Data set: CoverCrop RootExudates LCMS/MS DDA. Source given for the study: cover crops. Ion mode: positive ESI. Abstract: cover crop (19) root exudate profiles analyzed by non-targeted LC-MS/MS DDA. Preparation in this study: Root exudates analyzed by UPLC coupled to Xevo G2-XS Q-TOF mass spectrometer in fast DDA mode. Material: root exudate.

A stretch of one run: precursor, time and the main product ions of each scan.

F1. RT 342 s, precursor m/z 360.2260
m/z=112.1129, I=100;
m/z=187.1492, I=13;
m/z=187.1588, I=8;
m/z=196.1436, I=6;
m/z=261.1983, I=9;
m/z=278.1930, I=7;
m/z=278.2242, I=9;
m/z=319.1591, I=7;
m/z=342.2332, I=6;
m/z=343.1495, I=7

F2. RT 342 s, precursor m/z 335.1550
m/z=100.1128, I=100;
m/z=114.0926, I=92;
m/z=121.1021, I=37;
m/z=123.0784, I=46;
m/z=123.0848, I=48;
m/z=142.1272, I=38;
m/z=191.1025, I=53;
m/z=213.2058, I=40;
m/z=277.1448, I=74;
m/z=318.2408, I=39

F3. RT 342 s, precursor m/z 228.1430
m/z=142.0794, I=5;
m/z=143.0953, I=7;
m/z=171.1025, I=13;
m/z=171.1117, I=8;
m/z=184.1133, I=12;
m/z=185.1183, I=22;
m/z=198.1296, I=13;
m/z=199.1376, I=100;
m/z=200.1422, I=26;
m/z=212.1431, I=7

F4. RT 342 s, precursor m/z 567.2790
m/z=112.1104, I=6;
m/z=112.1202, I=8;
m/z=259.1765, I=6;
m/z=420.2316, I=6;
m/z=431.8412, I=9;
m/z=440.3425, I=9;
m/z=455.1125, I=7;
m/z=550.2496, I=7;
m/z=550.2723, I=9;
m/z=567.2827, I=100

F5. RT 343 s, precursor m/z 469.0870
m/z=112.1110, I=6;
m/z=114.0936, I=4;
m/z=114.1007, I=2;
m/z=149.0228, I=5;
m/z=193.0511, I=33;
m/z=194.0541, I=3;
m/z=237.0770, I=100;
m/z=238.0805, I=10;
m/z=321.0955, I=3;
m/z=387.1941, I=3

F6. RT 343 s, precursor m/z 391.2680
m/z=112.1110, I=34;
m/z=114.0916, I=100;
m/z=184.1697, I=30;
m/z=196.1683, I=21;
m/z=211.1564, I=19;
m/z=227.1814, I=19;
m/z=268.2198, I=24;
m/z=373.3019, I=16;
m/z=374.2764, I=18;
m/z=391.2675, I=44

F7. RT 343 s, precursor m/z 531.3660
m/z=112.1163, I=78;
m/z=133.0935, I=100;
m/z=227.1755, I=68;
m/z=355.1807, I=51;
m/z=358.1621, I=50;
m/z=446.8278, I=81;
m/z=513.3002, I=66;
m/z=514.2794, I=63;
m/z=514.3049, I=62;
m/z=514.3336, I=51

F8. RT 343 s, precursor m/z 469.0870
m/z=112.1138, I=18;
m/z=114.0919, I=12;
m/z=135.0819, I=4;
m/z=149.0229, I=6;
m/z=193.0496, I=25;
m/z=237.0762, I=100;
m/z=238.0764, I=10;
m/z=304.7629, I=4;
m/z=334.2314, I=5;
m/z=378.3085, I=3

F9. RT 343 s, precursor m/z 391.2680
m/z=112.1126, I=30;
m/z=114.0912, I=100;
m/z=114.1007, I=23;
m/z=115.0983, I=20;
m/z=135.0807, I=18;
m/z=148.1227, I=21;
m/z=196.1738, I=27;
m/z=210.1528, I=20;
m/z=212.1753, I=17;
m/z=373.2066, I=16

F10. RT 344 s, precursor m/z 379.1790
m/z=112.1131, I=100;
m/z=123.0813, I=29;
m/z=193.0872, I=68;
m/z=251.1275, I=45;
m/z=261.2349, I=40;
m/z=298.1870, I=30;
m/z=321.1684, I=59;
m/z=333.2596, I=64;
m/z=336.1758, I=36;
m/z=361.2010, I=56

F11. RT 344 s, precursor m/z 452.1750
m/z=103.0369, I=21;
m/z=105.0552, I=100;
m/z=105.0619, I=21;
m/z=112.1137, I=65;
m/z=135.0622, I=24;
m/z=135.0697, I=26;
m/z=291.1615, I=18;
m/z=370.1893, I=19;
m/z=434.2946, I=20;
m/z=434.3400, I=22

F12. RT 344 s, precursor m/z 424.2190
m/z=112.1144, I=100;
m/z=228.1741, I=23;
m/z=253.1459, I=23;
m/z=254.1541, I=19;
m/z=307.1927, I=61;
m/z=320.1987, I=21;
m/z=334.2188, I=89;
m/z=335.2242, I=78;
m/z=342.1710, I=34;
m/z=378.2424, I=74

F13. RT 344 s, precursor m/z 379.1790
m/z=112.1118, I=28;
m/z=112.1175, I=20;
m/z=193.0848, I=31;
m/z=251.1293, I=26;
m/z=261.2303, I=18;
m/z=321.1631, I=18;
m/z=361.1936, I=23;
m/z=361.2093, I=18;
m/z=362.2102, I=26;
m/z=379.1746, I=100

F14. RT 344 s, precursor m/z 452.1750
m/z=75.0444, I=56;
m/z=105.0552, I=100;
m/z=112.1124, I=92;
m/z=114.0945, I=73;
m/z=121.0728, I=33;
m/z=123.0804, I=27;
m/z=135.0638, I=30;
m/z=135.0714, I=36;
m/z=434.3293, I=47;
m/z=435.3354, I=27

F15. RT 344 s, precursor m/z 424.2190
m/z=112.1127, I=69;
m/z=113.1178, I=16;
m/z=307.1945, I=67;
m/z=308.1985, I=17;
m/z=320.2013, I=37;
m/z=334.2196, I=100;
m/z=335.2270, I=65;
m/z=342.1783, I=30;
m/z=378.2448, I=83;
m/z=406.2352, I=17

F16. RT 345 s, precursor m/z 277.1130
m/z=109.9964, I=63;
m/z=114.0941, I=96;
m/z=123.0811, I=100;
m/z=127.0527, I=85;
m/z=127.0592, I=87;
m/z=141.1148, I=100;
m/z=157.0999, I=53;
m/z=178.0500, I=55;
m/z=184.1699, I=65;
m/z=277.1154, I=89

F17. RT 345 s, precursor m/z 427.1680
m/z=112.1115, I=100;
m/z=112.1180, I=48;
m/z=114.0918, I=99;
m/z=173.0954, I=35;
m/z=210.1517, I=42;
m/z=247.1104, I=37;
m/z=346.1861, I=79;
m/z=369.2338, I=33;
m/z=410.3202, I=65;
m/z=410.3405, I=51

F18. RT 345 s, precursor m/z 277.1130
m/z=107.0850, I=47;
m/z=119.0856, I=38;
m/z=123.0828, I=32;
m/z=127.0538, I=52;
m/z=127.0609, I=58;
m/z=173.1406, I=56;
m/z=174.0977, I=38;
m/z=201.0460, I=33;
m/z=219.0989, I=100;
m/z=277.1091, I=80

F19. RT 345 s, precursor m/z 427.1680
m/z=100.1148, I=64;
m/z=112.1124, I=100;
m/z=114.0920, I=87;
m/z=210.1476, I=45;
m/z=267.1692, I=38;
m/z=279.2116, I=37;
m/z=339.2318, I=36;
m/z=345.1868, I=41;
m/z=409.2689, I=69;
m/z=410.2768, I=37

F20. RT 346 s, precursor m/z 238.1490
m/z=83.0850, I=42;
m/z=91.0557, I=23;
m/z=93.0709, I=37;
m/z=110.0969, I=100;
m/z=111.0819, I=71;
m/z=128.1070, I=15;
m/z=138.0933, I=30;
m/z=139.0762, I=12;
m/z=222.1313, I=28;
m/z=223.1346, I=22

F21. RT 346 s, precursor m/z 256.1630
m/z=83.0864, I=46;
m/z=93.0711, I=29;
m/z=100.1129, I=23;
m/z=110.0972, I=95;
m/z=111.0786, I=27;
m/z=111.0871, I=14;
m/z=128.1081, I=15;
m/z=138.0911, I=100;
m/z=139.0772, I=31;
m/z=160.9887, I=18

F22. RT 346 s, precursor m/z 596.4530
m/z=114.0917, I=43;
m/z=266.2140, I=22;
m/z=282.2571, I=21;
m/z=283.2381, I=39;
m/z=396.3283, I=32;
m/z=413.3433, I=17;
m/z=466.3689, I=45;
m/z=578.4627, I=30;
m/z=579.4515, I=100;
m/z=580.4639, I=20

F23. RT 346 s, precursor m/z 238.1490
m/z=83.0854, I=37;
m/z=83.0906, I=27;
m/z=93.0695, I=46;
m/z=110.0983, I=100;
m/z=111.0796, I=63;
m/z=111.0856, I=29;
m/z=138.0937, I=37;
m/z=139.0747, I=24;
m/z=208.1130, I=23;
m/z=223.1364, I=34

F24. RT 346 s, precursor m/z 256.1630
m/z=83.0857, I=44;
m/z=93.0713, I=22;
m/z=100.1127, I=17;
m/z=105.0351, I=52;
m/z=110.0977, I=86;
m/z=111.0811, I=28;
m/z=128.1068, I=16;
m/z=138.0914, I=100;
m/z=139.0777, I=24;
m/z=160.9911, I=71

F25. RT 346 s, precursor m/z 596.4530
m/z=114.0915, I=50;
m/z=266.2107, I=33;
m/z=283.2375, I=40;
m/z=284.2277, I=43;
m/z=396.3189, I=23;
m/z=402.1334, I=20;
m/z=466.3689, I=48;
m/z=578.4646, I=44;
m/z=579.4532, I=100;
m/z=580.4550, I=22

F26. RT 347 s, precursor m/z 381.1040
m/z=100.0783, I=30;
m/z=112.1131, I=100;
m/z=112.1225, I=21;
m/z=149.0255, I=25;
m/z=182.1586, I=47;
m/z=293.2099, I=27;
m/z=293.2213, I=22;
m/z=299.1753, I=35;
m/z=363.1900, I=29;
m/z=363.2622, I=30

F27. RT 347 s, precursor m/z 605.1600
m/z=105.0344, I=7;
m/z=215.0463, I=4;
m/z=235.0363, I=3;
m/z=325.0391, I=3;
m/z=340.0860, I=7;
m/z=349.0938, I=11;
m/z=401.1063, I=20;
m/z=402.1073, I=3;
m/z=410.1118, I=100;
m/z=411.1141, I=11

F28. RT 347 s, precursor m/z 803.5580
m/z=413.1216, I=54;
m/z=414.1250, I=15;
m/z=415.1026, I=1;
m/z=803.5607, I=100

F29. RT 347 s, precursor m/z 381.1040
m/z=112.1123, I=100;
m/z=253.1161, I=35;
m/z=293.1768, I=67;
m/z=293.2152, I=43;
m/z=300.1690, I=50;
m/z=319.2099, I=34;
m/z=323.1802, I=55;
m/z=335.1746, I=33;
m/z=363.2196, I=49;
m/z=364.2800, I=40

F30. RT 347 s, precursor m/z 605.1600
m/z=105.0351, I=9;
m/z=288.0718, I=3;
m/z=340.0781, I=2;
m/z=340.0923, I=6;
m/z=349.0947, I=10;
m/z=392.0990, I=3;
m/z=401.1067, I=25;
m/z=402.1096, I=3;
m/z=410.1112, I=100;
m/z=411.1127, I=10

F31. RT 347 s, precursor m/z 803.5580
m/z=413.1213, I=54;
m/z=414.1261, I=12;
m/z=803.5616, I=100

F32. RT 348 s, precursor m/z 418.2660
m/z=112.1108, I=3;
m/z=189.1352, I=3;
m/z=300.1960, I=4;
m/z=318.2072, I=20;
m/z=319.2059, I=4;
m/z=336.1833, I=3;
m/z=336.2191, I=100;
m/z=337.2193, I=18;
m/z=377.1919, I=3;
m/z=400.2909, I=3

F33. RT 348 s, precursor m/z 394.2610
m/z=105.0349, I=8;
m/z=112.1148, I=31;
m/z=114.0928, I=7;
m/z=179.1080, I=100;
m/z=180.1126, I=15;
m/z=237.1503, I=16;
m/z=307.1976, I=8;
m/z=336.1860, I=9;
m/z=337.1968, I=12;
m/z=376.2262, I=9

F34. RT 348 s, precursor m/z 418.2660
m/z=112.1124, I=4;
m/z=125.0734, I=3;
m/z=190.1148, I=2;
m/z=280.1580, I=2;
m/z=318.2111, I=25;
m/z=319.2153, I=2;
m/z=336.2172, I=100;
m/z=337.2160, I=11;
m/z=337.2318, I=14;
m/z=401.2062, I=3

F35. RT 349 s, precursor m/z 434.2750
m/z=112.1137, I=13;
m/z=114.0914, I=11;
m/z=149.0225, I=20;
m/z=149.0332, I=4;
m/z=171.0076, I=10;
m/z=207.0668, I=30;
m/z=210.1519, I=4;
m/z=229.0473, I=100;
m/z=229.0807, I=5;
m/z=417.2001, I=6

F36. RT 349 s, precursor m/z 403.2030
m/z=112.1119, I=29;
m/z=114.0931, I=32;
m/z=149.0619, I=32;
m/z=229.1083, I=29;
m/z=273.1618, I=43;
m/z=273.1768, I=33;
m/z=274.1830, I=26;
m/z=287.1428, I=27;
m/z=345.1839, I=100;
m/z=345.1997, I=35

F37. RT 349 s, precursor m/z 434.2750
m/z=112.1116, I=4;
m/z=114.0939, I=5;
m/z=149.0244, I=13;
m/z=171.0053, I=10;
m/z=207.0632, I=16;
m/z=207.0741, I=13;
m/z=229.0485, I=100;
m/z=230.0494, I=2;
m/z=417.2312, I=4;
m/z=434.2762, I=6

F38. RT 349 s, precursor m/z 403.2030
m/z=112.1133, I=20;
m/z=114.0917, I=21;
m/z=149.0653, I=28;
m/z=273.1697, I=53;
m/z=287.1516, I=33;
m/z=322.2024, I=15;
m/z=331.2063, I=21;
m/z=345.1896, I=100;
m/z=358.2013, I=16;
m/z=386.2495, I=14

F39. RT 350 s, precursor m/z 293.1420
m/z=91.0542, I=6;
m/z=155.0660, I=7;
m/z=155.0741, I=6;
m/z=193.1330, I=9;
m/z=210.0885, I=7;
m/z=235.1309, I=100;
m/z=236.1275, I=7;
m/z=236.1409, I=7;
m/z=275.1724, I=7;
m/z=275.2141, I=11

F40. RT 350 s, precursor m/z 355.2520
m/z=105.0349, I=8;
m/z=114.0922, I=20;
m/z=138.1293, I=5;
m/z=175.0866, I=6;
m/z=257.1662, I=100;
m/z=266.2177, I=5;
m/z=273.1488, I=7;
m/z=273.1663, I=8;
m/z=297.1671, I=6;
m/z=297.1781, I=5

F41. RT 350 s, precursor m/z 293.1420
m/z=107.0882, I=5;
m/z=112.1112, I=4;
m/z=115.0743, I=5;
m/z=119.0814, I=4;
m/z=155.0686, I=14;
m/z=155.0755, I=5;
m/z=193.1346, I=8;
m/z=235.1304, I=100;
m/z=235.1433, I=22;
m/z=236.1399, I=11

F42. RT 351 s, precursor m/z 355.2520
m/z=105.0330, I=6;
m/z=112.1116, I=6;
m/z=112.9964, I=3;
m/z=114.0908, I=9;
m/z=135.0886, I=3;
m/z=175.0890, I=13;
m/z=257.1658, I=100;
m/z=273.1566, I=5;
m/z=274.1831, I=3;
m/z=297.1706, I=4

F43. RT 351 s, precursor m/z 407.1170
m/z=100.1123, I=14;
m/z=112.1129, I=36;
m/z=114.0918, I=100;
m/z=196.1660, I=14;
m/z=196.1787, I=14;
m/z=220.1838, I=23;
m/z=227.1777, I=16;
m/z=254.2199, I=14;
m/z=259.1573, I=17;
m/z=389.2111, I=17

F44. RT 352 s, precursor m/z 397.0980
m/z=100.1102, I=22;
m/z=112.1094, I=33;
m/z=112.1167, I=74;
m/z=114.0918, I=100;
m/z=159.1531, I=22;
m/z=196.1694, I=20;
m/z=202.1233, I=20;
m/z=248.1322, I=21;
m/z=265.1505, I=25;
m/z=379.2157, I=29

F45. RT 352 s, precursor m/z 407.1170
m/z=112.1123, I=96;
m/z=114.0902, I=100;
m/z=114.0951, I=46;
m/z=213.1922, I=35;
m/z=317.1735, I=31;
m/z=326.1895, I=31;
m/z=326.2782, I=33;
m/z=347.1873, I=34;
m/z=349.1674, I=37;
m/z=349.2016, I=51

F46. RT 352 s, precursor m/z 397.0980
m/z=100.1132, I=22;
m/z=112.1130, I=100;
m/z=113.1138, I=20;
m/z=114.0924, I=83;
m/z=166.1342, I=19;
m/z=189.0954, I=18;
m/z=265.1556, I=32;
m/z=315.1749, I=24;
m/z=316.1960, I=18;
m/z=379.2096, I=19

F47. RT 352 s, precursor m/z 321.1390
m/z=103.0569, I=26;
m/z=131.0477, I=26;
m/z=221.1644, I=100;
m/z=222.1630, I=16;
m/z=233.1530, I=65;
m/z=239.0964, I=57;
m/z=239.1714, I=58;
m/z=239.1826, I=53;
m/z=275.1707, I=19;
m/z=303.1572, I=19

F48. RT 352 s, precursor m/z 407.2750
m/z=100.1106, I=20;
m/z=112.1098, I=36;
m/z=112.1171, I=30;
m/z=114.0923, I=100;
m/z=114.0989, I=21;
m/z=196.1760, I=30;
m/z=210.1543, I=46;
m/z=266.2148, I=32;
m/z=326.1751, I=22;
m/z=349.1652, I=19

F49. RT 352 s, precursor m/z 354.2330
m/z=100.1130, I=21;
m/z=112.1153, I=12;
m/z=114.0922, I=100;
m/z=166.1219, I=13;
m/z=220.1684, I=12;
m/z=254.1170, I=15;
m/z=266.2152, I=13;
m/z=272.1689, I=23;
m/z=273.1621, I=22;
m/z=336.2115, I=13

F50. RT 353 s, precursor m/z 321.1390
m/z=112.1161, I=14;
m/z=193.1745, I=16;
m/z=221.1666, I=100;
m/z=233.1546, I=78;
m/z=234.1533, I=14;
m/z=239.0932, I=19;
m/z=239.1151, I=18;
m/z=239.1789, I=84;
m/z=275.1611, I=52;
m/z=303.1542, I=25

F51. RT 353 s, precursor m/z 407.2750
m/z=100.1106, I=18;
m/z=112.1126, I=46;
m/z=114.0946, I=100;
m/z=196.1722, I=18;
m/z=204.9806, I=27;
m/z=210.1564, I=22;
m/z=349.2020, I=23;
m/z=351.1891, I=19;
m/z=390.2284, I=22;
m/z=390.3044, I=20

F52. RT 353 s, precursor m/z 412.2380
m/z=112.1124, I=86;
m/z=114.0928, I=83;
m/z=196.1719, I=38;
m/z=220.1848, I=28;
m/z=251.1638, I=100;
m/z=330.1857, I=27;
m/z=330.2120, I=27;
m/z=337.2360, I=57;
m/z=353.2263, I=32;
m/z=394.2607, I=29

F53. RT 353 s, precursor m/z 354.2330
m/z=81.0744, I=19;
m/z=95.0876, I=14;
m/z=112.1177, I=13;
m/z=114.0930, I=100;
m/z=159.1160, I=13;
m/z=166.1296, I=13;
m/z=272.1343, I=14;
m/z=272.1651, I=21;
m/z=273.1661, I=28;
m/z=354.2334, I=37

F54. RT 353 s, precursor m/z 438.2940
m/z=112.1131, I=100;
m/z=149.0201, I=8;
m/z=149.0300, I=13;
m/z=154.1225, I=9;
m/z=172.1314, I=7;
m/z=189.0557, I=15;
m/z=207.0679, I=15;
m/z=247.0943, I=11;
m/z=256.1569, I=12;
m/z=420.3101, I=7

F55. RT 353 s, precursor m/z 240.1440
m/z=171.1112, I=6;
m/z=196.1100, I=13;
m/z=197.1198, I=8;
m/z=210.1292, I=100;
m/z=211.1336, I=16;
m/z=224.1433, I=32;
m/z=225.1512, I=23

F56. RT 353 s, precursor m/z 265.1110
m/z=91.0577, I=2;
m/z=93.0719, I=4;
m/z=121.0304, I=24;
m/z=121.0665, I=4;
m/z=149.0243, I=100;
m/z=150.0242, I=4;
m/z=150.0331, I=2;
m/z=207.0618, I=5;
m/z=207.0735, I=6;
m/z=208.0717, I=2

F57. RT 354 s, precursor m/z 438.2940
m/z=112.1128, I=100;
m/z=149.0236, I=22;
m/z=189.0567, I=13;
m/z=207.0672, I=31;
m/z=242.2171, I=8;
m/z=256.1516, I=14;
m/z=256.1641, I=6;
m/z=338.2363, I=13;
m/z=397.1432, I=7;
m/z=420.3196, I=9

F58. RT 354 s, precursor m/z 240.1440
m/z=158.0975, I=11;
m/z=171.1047, I=10;
m/z=184.1136, I=9;
m/z=196.1131, I=39;
m/z=197.1172, I=9;
m/z=210.1286, I=100;
m/z=211.1285, I=12;
m/z=211.1409, I=15;
m/z=224.1454, I=43;
m/z=225.1517, I=30

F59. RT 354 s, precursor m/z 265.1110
m/z=93.0730, I=3;
m/z=105.0711, I=4;
m/z=121.0282, I=12;
m/z=121.0375, I=3;
m/z=121.0696, I=3;
m/z=148.0826, I=2;
m/z=149.0241, I=100;
m/z=150.0276, I=7;
m/z=207.0680, I=12

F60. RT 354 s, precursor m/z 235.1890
m/z=71.0596, I=14;
m/z=71.0645, I=14;
m/z=91.0551, I=13;
m/z=108.0855, I=22;
m/z=119.0879, I=19;
m/z=136.1104, I=100;
m/z=136.1174, I=67;
m/z=137.0981, I=14;
m/z=153.1431, I=88;
m/z=154.1466, I=19
